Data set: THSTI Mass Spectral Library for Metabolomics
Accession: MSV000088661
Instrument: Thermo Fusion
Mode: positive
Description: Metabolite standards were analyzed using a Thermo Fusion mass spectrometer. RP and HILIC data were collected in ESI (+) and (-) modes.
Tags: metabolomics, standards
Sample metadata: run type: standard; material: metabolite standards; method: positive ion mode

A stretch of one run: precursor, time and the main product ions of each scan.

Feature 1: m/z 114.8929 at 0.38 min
72.0807:100 79.0540:63 96.0806:63 112.9796:19 114.8926:21

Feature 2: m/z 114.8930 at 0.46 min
50.0707:29 69.0698:43 72.0807:95 74.0599:30 79.0540:100 96.0807:67 114.8929:27

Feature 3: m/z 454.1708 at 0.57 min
51.0561:7 85.9896:7 100.8641:6 112.8955:28 114.8926:11 157.9757:6 170.9611:5 176.8748:6 177.1348:6 194.9836:6 232.2147:6 297.8736:7 298.0369:6 403.3124:6 447.2536:6 454.1698:100

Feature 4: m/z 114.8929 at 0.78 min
69.0697:42 72.0807:100 79.0540:72 96.0805:62

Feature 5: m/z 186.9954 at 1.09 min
88.0214:7 104.9922:100 112.8957:9 130.1588:6 154.9108:5

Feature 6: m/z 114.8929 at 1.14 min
69.0697:35 72.0808:100 74.0964:20 79.0539:49

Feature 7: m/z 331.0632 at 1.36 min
95.9548:5 96.9213:5 112.8954:19 114.8927:13 126.8353:5 136.0615:100 137.0585:29 137.0648:81 160.1662:5 187.0344:4 331.0617:44

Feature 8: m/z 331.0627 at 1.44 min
97.0283:3 98.0316:2 98.9841:3 136.0615:100 137.0585:29 137.0646:91 313.0515:5 331.0619:65

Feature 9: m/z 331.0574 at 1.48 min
97.0283:3 98.9842:3 136.0615:100 137.0585:32 137.0647:93 313.0518:5 331.0620:71

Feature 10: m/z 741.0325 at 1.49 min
51.9315:8 71.0856:9 97.9313:7 112.0082:8 117.9750:9 160.9632:9 214.8889:8 299.1207:10 348.3741:8 374.0219:23 389.9967:100 423.7580:9 467.4092:12 488.4517:10 591.3273:11 635.8328:10 741.0310:41

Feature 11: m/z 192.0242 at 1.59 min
58.9117:6 104.9920:22 132.0030:100 157.1888:6 192.0238:12

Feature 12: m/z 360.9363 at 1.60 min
104.9921:15 105.0332:3 112.8955:11 132.0029:87 159.8985:3 164.8437:2 174.0130:6 192.0237:100 241.0168:6 283.0257:3 301.0376:4

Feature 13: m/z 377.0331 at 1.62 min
112.8956:4 122.0418:2 128.9640:2 132.0028:7 134.9662:2 147.9767:17 148.0817:2 166.9429:2 189.9872:4 192.0237:6 207.9976:100 267.7005:2 295.9042:2

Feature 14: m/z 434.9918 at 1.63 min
52.0790:4 56.8940:5 96.9213:7 97.8726:4 104.0127:5 112.8954:10 147.9765:9 149.1627:5 158.9477:4 192.0238:10 207.1405:4 207.7550:5 207.9976:100 213.2597:4 227.2374:4 298.7368:5 320.3316:4 343.8598:4 388.0094:5

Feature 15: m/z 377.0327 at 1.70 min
72.8985:5 75.9239:7 80.0545:5 107.0607:6 112.8954:10 147.9765:20 161.1895:7 192.0234:7 196.1221:7 206.9008:6 207.9976:100 268.7464:7 306.3481:5

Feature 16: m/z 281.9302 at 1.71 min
60.0089:6 112.8955:100 134.0961:12 142.0236:7 207.9975:14 219.9491:7 223.9717:18 227.0715:6

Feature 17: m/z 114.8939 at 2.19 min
69.0699:52 70.0650:28 72.0806:61 79.0540:100 88.0522:26 96.0805:74

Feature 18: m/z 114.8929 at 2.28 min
69.0698:45 70.0651:53 72.0806:99 79.0541:96 96.0806:100 97.0646:37 99.0255:30

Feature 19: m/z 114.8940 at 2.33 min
69.0697:40 72.0806:93 74.0598:28 74.0963:42 79.0541:100 96.0806:61 97.0646:35 112.0445:27

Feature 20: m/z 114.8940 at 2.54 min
69.0697:43 72.0807:85 79.0541:100 96.0807:84 97.0645:35

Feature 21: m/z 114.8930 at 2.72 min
52.0673:26 72.0805:100 79.0540:96 94.8888:29 96.0806:61 114.8928:38

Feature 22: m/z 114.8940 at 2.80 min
69.0697:52 72.0806:87 79.0540:100 79.8890:25 96.0805:87 108.8881:28

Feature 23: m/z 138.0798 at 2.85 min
62.9383:3 65.0385:3 77.0719:3 91.0542:77 92.0576:47 93.0609:100 96.9217:6 108.0521:4 109.0527:4 109.0561:5 110.0599:4 120.0521:5 121.0555:21 130.9437:3 131.0392:3 138.0819:25

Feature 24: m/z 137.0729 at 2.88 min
66.0420:2 91.0542:21 92.0576:100 107.0491:3 108.0525:12 119.0683:3 120.0523:23

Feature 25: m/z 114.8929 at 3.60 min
69.0697:34 70.0651:35 72.0805:100 79.0540:97 96.0806:84

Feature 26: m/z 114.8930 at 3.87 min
70.0653:29 72.0806:100 74.0965:32 79.0540:96 96.0805:69

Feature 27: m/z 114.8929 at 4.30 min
69.0698:37 72.0806:68 79.0541:100 82.8936:30 96.0807:65

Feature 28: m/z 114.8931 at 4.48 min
51.0670:25 69.0697:72 72.0806:63 74.0599:31 79.0541:100 96.0806:71 104.8936:29

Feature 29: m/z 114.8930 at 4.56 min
61.9460:28 63.0492:25 69.0698:45 72.0806:59 74.0599:45 79.0540:100 96.0806:76

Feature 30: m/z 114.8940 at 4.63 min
72.0806:76 79.0540:100 91.8758:21 96.0806:72

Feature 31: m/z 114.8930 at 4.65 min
69.0698:53 72.0806:92 79.0541:100 96.0806:92 97.0837:26 114.8922:33

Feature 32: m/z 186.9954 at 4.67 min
52.9403:5 61.0105:5 64.0353:6 71.0230:5 84.9865:5 104.9922:100 110.9371:6 112.8953:10 137.9933:5 145.1087:5

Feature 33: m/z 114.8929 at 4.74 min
51.0597:26 62.0085:29 69.0698:32 72.0805:83 74.0600:33 79.0540:100 96.0805:77 97.0645:54

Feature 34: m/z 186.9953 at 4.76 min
61.9160:7 85.9476:5 104.9922:100 110.1125:5 112.8955:7 119.9995:5 125.1575:5 184.8070:5

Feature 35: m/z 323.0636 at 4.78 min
81.0335:100 95.0468:6 112.8953:14 114.8929:7 125.9165:5 127.0489:5 130.1005:4 183.2058:4 184.0629:5

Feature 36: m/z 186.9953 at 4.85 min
88.0215:5 101.8783:5 104.9921:100 119.8838:4 143.1076:5 143.1664:5

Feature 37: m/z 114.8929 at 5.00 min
69.0697:35 72.0806:93 79.0541:99 91.0574:28 96.0805:100 97.0647:37

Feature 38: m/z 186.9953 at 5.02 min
51.7196:4 65.3639:4 80.7828:4 88.6437:4 102.8446:4 104.9922:100 173.4795:13

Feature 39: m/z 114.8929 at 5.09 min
69.0698:53 72.0806:78 79.0540:100 96.0805:93

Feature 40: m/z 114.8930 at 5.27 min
63.9393:32 69.0698:38 72.0805:90 79.0540:100 96.0806:67

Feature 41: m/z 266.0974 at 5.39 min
50.9304:5 76.9747:6 125.0206:84 184.0939:100 210.9348:6 256.0120:7

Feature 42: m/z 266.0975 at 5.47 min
76.8756:6 125.0207:89 163.0517:5 184.0940:100 226.0022:5

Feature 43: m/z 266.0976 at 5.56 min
62.9238:5 87.8977:5 125.0207:86 147.0025:9 184.0939:100 200.8867:6

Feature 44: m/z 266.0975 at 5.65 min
57.8886:4 65.9085:4 125.0206:82 147.0026:5 184.0939:100 256.9994:5

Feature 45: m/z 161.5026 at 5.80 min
85.0284:57 102.0913:45 103.0389:100

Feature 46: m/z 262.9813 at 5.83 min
51.0720:5 54.9395:5 54.9973:6 55.0498:6 98.9186:33 104.9922:100 110.0159:6 144.9267:7 154.9035:5 180.7857:6 180.9780:16 184.7826:5 185.2232:6 198.9884:15 213.2511:5 254.8961:6

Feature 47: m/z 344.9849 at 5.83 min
98.9188:3 104.9922:50 125.0207:52 144.9271:3 184.0939:100 262.9806:30

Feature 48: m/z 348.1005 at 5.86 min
55.0693:3 68.0198:2 74.0432:2 78.0266:3 99.0900:3 104.9921:10 125.0207:80 144.9274:14 147.0025:24 184.0940:100 229.0053:12 263.0411:3

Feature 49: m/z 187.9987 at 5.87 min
104.9922:100 105.9956:81 127.9631:5 138.0000:4 148.8139:4 157.1658:5 169.9814:4

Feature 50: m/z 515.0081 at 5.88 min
104.9922:95 128.9533:8 186.9949:82 268.9977:100 292.9587:2 351.0002:2

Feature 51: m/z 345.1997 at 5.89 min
81.0332:2 98.9189:6 104.9922:100 128.9530:4 129.0492:2 144.9272:8 180.9780:2 198.9881:2 262.9807:66
